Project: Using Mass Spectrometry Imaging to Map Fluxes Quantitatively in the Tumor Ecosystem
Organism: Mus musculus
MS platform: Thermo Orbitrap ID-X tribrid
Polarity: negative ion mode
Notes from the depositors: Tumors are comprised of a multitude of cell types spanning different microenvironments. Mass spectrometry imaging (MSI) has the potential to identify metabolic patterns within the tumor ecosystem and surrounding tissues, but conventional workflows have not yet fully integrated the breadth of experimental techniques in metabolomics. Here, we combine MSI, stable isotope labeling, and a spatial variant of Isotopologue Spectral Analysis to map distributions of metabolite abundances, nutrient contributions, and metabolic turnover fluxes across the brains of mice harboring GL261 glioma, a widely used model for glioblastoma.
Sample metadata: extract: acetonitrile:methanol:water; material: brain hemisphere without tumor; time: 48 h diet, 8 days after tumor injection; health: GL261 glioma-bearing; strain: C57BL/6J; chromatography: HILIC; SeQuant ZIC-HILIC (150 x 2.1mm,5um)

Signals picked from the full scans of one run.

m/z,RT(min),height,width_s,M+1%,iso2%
199.170,1.52,3.1e3,9,-,-
129.092,1.52,2.5e3,11,-,-
211.061,1.52,2.3e3,9,-,-
886.552,1.52,1.9e3,30,67,-
130.944,1.55,7.8e3,8,-,-
848.602,1.55,6.6e3,40,-,-
871.583,1.55,2.8e3,40,-,-
74.991,1.55,2.4e3,8,-,-
797.566,1.55,2.2e3,40,-,-
93.001,1.58,2.7e4,17,-,-
95.980,1.58,2.4e4,26,-,-
96.977,1.58,1.6e4,54,-,-
75.962,1.58,1.3e4,49,-,-
100.934,1.58,8.4e3,8,-,-
114.936,1.58,7.4e3,13,-,-
87.009,1.58,7.3e3,28,-,-
92.022,1.58,7.2e3,19,-,-
94.039,1.58,5.2e3,8,-,-
78.967,1.58,4.7e3,9,-,-
99.020,1.58,3.9e3,22,-,-
93.000,1.58,3.6e3,21,-,-
138.020,1.58,2.9e3,21,-,-
148.040,1.58,2.3e3,34,-,-
112.052,1.61,2.7e4,8,-,-
112.984,1.61,1.0e4,9,-,-
791.595,1.61,4.9e3,30,-,-
112.050,1.61,3.8e3,11,-,-
663.568,1.61,2.2e3,17,-,-
869.570,1.61,2.1e3,30,-,-
142.014,1.61,1.6e3,25,-,-
821.577,1.64,1.5e4,13,30,44
99.925,1.64,6.9e3,8,-,-
791.546,1.64,6.1e3,13,-,-
118.927,1.64,5.0e3,9,-,-
748.529,1.64,4.4e3,26,-,-
842.560,1.64,4.0e3,11,-,-
751.549,1.64,3.4e3,13,42,-
149.047,1.64,1.9e3,22,-,-
90.010,1.64,1.7e3,26,-,-
117.929,1.67,2.7e4,9,6,-
126.905,1.67,1.9e4,38,-,-
834.533,1.67,1.6e4,13,58,22
794.559,1.67,1.2e4,13,55,16
128.035,1.67,8.7e3,19,-,-
276.932,1.67,4.4e3,26,-,-
772.533,1.67,3.1e3,13,63,-
239.140,1.67,2.7e3,32,-,-
68.996,1.67,2.2e3,19,-,-
763.514,1.67,2.1e3,9,-,-
728.559,1.67,1.8e3,38,-,-
87.009,1.71,8.4e3,8,-,-
774.548,1.71,6.8e3,13,72,-
746.517,1.71,5.3e3,13,-,-
791.589,1.71,5.3e3,28,46,22
100.926,1.71,4.8e3,17,-,-
325.184,1.71,4.7e3,24,-,-
870.592,1.71,3.3e3,9,-,-
96.970,1.71,3.0e3,22,-,-
464.316,1.71,2.8e3,13,23,-
197.958,1.71,2.5e3,15,-,-
722.514,1.71,2.5e3,15,-,-
80.965,1.71,2.4e3,26,-,-
663.571,1.71,2.2e3,8,-,-
114.936,1.74,9.8e3,15,-,-
524.279,1.74,9.3e3,17,33,11
198.954,1.74,7.9e3,28,-,-
582.343,1.74,6.9e3,15,30,-
134.047,1.74,5.9e3,28,-,-
848.605,1.74,5.9e3,11,72,-
118.927,1.74,5.8e3,13,-,-
584.357,1.74,5.7e3,11,-,-
159.066,1.74,5.6e3,11,-,-
147.066,1.74,5.3e3,9,-,-
94.039,1.74,5.3e3,9,-,-
311.169,1.74,5.0e3,17,26,-
116.934,1.74,4.8e3,17,-,-
145.014,1.74,4.0e3,17,-,-
87.004,1.74,3.8e3,17,-,-
78.959,1.74,3.4e3,13,-,-
125.900,1.74,3.2e3,19,-,-
527.288,1.74,2.9e3,11,34,-
462.300,1.74,2.9e3,11,-,-
837.542,1.74,2.9e3,17,-,-
97.931,1.74,2.6e3,13,-,-
170.997,1.74,2.4e3,26,-,-
115.076,1.74,2.4e3,17,-,-
138.988,1.74,2.3e3,11,-,-
726.548,1.74,2.0e3,11,-,-
165.019,1.74,1.8e3,17,-,-
290.776,1.74,1.7e3,11,-,-
604.323,1.74,1.6e3,15,38,-
238.109,1.74,1.6e3,19,-,-
112.052,1.77,3.5e4,17,4,-
556.325,1.77,3.3e4,9,25,8
126.905,1.77,2.2e4,19,-,-
480.310,1.77,1.4e4,9,20,9
114.934,1.77,1.1e4,15,-,-
500.279,1.77,7.7e3,13,36,-
123.902,1.77,6.9e3,17,-,-
478.295,1.77,5.7e3,9,27,-
